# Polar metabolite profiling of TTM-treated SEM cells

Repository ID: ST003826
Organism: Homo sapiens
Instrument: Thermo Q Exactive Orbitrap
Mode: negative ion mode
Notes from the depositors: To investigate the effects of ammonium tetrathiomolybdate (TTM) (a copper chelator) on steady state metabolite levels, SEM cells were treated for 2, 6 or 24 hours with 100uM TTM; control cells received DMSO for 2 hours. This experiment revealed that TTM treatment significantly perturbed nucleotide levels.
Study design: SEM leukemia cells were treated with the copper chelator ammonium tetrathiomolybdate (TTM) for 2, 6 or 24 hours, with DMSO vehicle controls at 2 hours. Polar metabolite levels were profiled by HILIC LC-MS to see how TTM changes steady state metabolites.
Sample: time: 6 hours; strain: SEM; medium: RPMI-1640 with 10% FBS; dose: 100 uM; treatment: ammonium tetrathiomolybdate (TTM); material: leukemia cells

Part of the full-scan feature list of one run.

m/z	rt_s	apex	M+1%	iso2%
430.939	201	1.9e6	-	-
108.975	201	1.4e6	-	-
166.051	201	1.2e6	-	-
185.009	201	7.9e5	-	-
291.072	201	6.8e5	-	-
118.004	201	6.2e5	-	-
157.014	201	5.0e5	-	-
261.958	202	3.4e6	-	-
187.948	202	1.1e6	-	-
199.948	202	1.1e6	-	-
308.959	202	1.0e6	-	-
230.962	202	9.7e5	-	-
213.466	202	9.2e5	-	-
141.019	202	6.7e5	-	-
200.955	204	2.4e6	-	-
156.966	204	2.2e6	-	-
155.962	204	1.3e6	-	-
857.884	204	1.1e6	-	-
152.982	204	1.0e6	-	-
125.011	204	8.1e5	-	-
165.996	204	5.6e5	-	-
82.996	205	2.8e6	-	-
302.966	205	1.5e6	-	-
111.056	205	1.2e6	-	-
92.014	205	1.0e6	-	-
140.971	205	9.2e5	-	-
526.860	205	8.9e5	-	-
127.967	205	6.6e5	-	-
94.996	205	6.2e5	-	-
263.954	205	6.2e5	-	-
139.963	206	1.7e6	-	-
141.955	206	1.5e6	-	-
231.954	206	9.5e5	-	-
212.964	207	3.4e6	-	-
229.953	207	3.1e6	-	-
113.960	207	1.8e6	-	-
172.953	207	1.2e6	-	-
844.893	207	1.1e6	-	-
95.014	207	7.8e5	-	-
184.061	208	1.9e6	-	-
